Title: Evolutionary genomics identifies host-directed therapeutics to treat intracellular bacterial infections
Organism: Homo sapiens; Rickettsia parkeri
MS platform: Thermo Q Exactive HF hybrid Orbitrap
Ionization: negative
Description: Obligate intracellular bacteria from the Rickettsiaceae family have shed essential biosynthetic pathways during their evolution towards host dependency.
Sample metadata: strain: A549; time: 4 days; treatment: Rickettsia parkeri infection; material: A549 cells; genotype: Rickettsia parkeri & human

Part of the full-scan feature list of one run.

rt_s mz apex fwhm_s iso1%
407 142.973 7.2e5 13 -
407 195.976 6.4e5 7 -
407 193.979 4.4e5 13 -
407 150.889 2.2e5 10 -
407 303.979 1.9e5 6 -
407 151.874 1.9e5 10 -
407 248.979 1.8e5 9 -
407 354.986 1.7e5 7 -
407 329.483 1.7e5 7 -
407 250.976 1.3e5 6 -
407 407.989 9.5e4 6 -
407 382.486 9.2e4 4 -
407 355.984 1.3e5 5 -
408 168.836 1.1e6 2 -
408 174.829 3.6e5 2 -
408 144.970 2.3e5 13 -
408 123.949 1.7e5 8 -
408 176.826 1.2e5 2 -
408 409.986 1.1e5 5 -
408 108.902 1.1e6 1 -
408 113.926 1.3e5 8 -
408 328.484 1.3e5 5 -
409 356.983 1.5e5 5 -
409 142.051 1.1e5 5 -
409 70.946 9.3e5 9 -
409 197.973 3.0e5 10 -
409 106.923 1.1e5 13 -
411 290.775 1.4e5 12 -
412 81.978 1.5e5 14 -
412 122.926 1.5e5 4 -
412 237.835 4.3e5 4 -
412 345.838 1.4e5 3 -
413 114.894 8.0e5 4 -
413 330.700 7.9e5 2 -
413 144.879 5.7e5 6 -
413 262.759 5.1e5 3 -
413 188.826 4.2e5 4 -
413 408.627 3.6e5 2 -
413 235.838 3.5e5 4 -
413 406.629 3.2e5 3 -
413 239.832 3.0e5 4 -
413 161.905 2.2e5 5 -
413 482.559 1.9e5 2 -
413 343.841 1.6e5 4 -
413 292.835 1.1e5 4 -
413 334.694 1.1e6 3 -
413 336.691 4.3e5 3 -
413 410.624 1.6e5 3 -
413 218.903 1.5e5 6 -
413 404.632 1.5e5 2 -
413 338.688 1.3e5 3 -
413 412.621 1.2e5 2 -
413 398.841 1.1e5 4 -
413 484.557 1.0e5 2 -
413 364.771 9.8e4 3 -
414 290.838 1.6e5 4 -
414 366.768 1.0e5 2 -
414 483.919 1.0e5 5 -
414 108.880 1.1e6 2 -
414 146.876 6.1e5 5 -
414 216.905 4.1e5 5 -
414 110.904 3.8e5 5 -
414 214.908 2.9e5 5 -
414 163.902 2.3e5 5 -
414 148.873 2.2e5 5 -
414 322.912 2.0e5 3 -
414 377.912 1.5e5 2 -
414 303.980 1.1e5 3 -
415 87.973 5.4e5 13 -
415 89.970 3.8e5 13 -
415 123.949 1.7e5 6 -
415 301.983 1.4e5 1 -
415 324.909 1.4e5 5 -
415 269.909 1.3e5 5 -
415 108.923 9.0e5 4 -
415 288.778 4.4e5 14 -
416 80.962 3.0e5 7 -
416 80.989 2.2e5 5 -
416 80.978 1.2e5 4 -
417 133.924 2.1e5 4 -
417 113.008 1.4e5 8 -
417 138.890 1.6e5 4 -
417 118.899 1.2e5 6 -
417 194.906 6.6e5 2 -
417 132.868 4.2e5 4 -
417 145.924 3.0e5 9 -
417 113.926 2.2e5 8 -
417 247.112 2.1e5 3 -
417 117.919 1.3e5 9 -
417 208.935 1.3e5 2 -
417 214.880 1.1e5 8 -
417 177.903 1.1e5 8 -
417 112.964 1.1e5 7 -
417 102.932 9.9e4 7 -
418 61.988 1.1e6 11 -
418 132.900 9.9e5 4 -
418 132.946 7.8e5 2 -
418 116.921 5.4e5 8 -
418 195.860 3.6e5 2 -
418 101.934 3.5e5 8 -
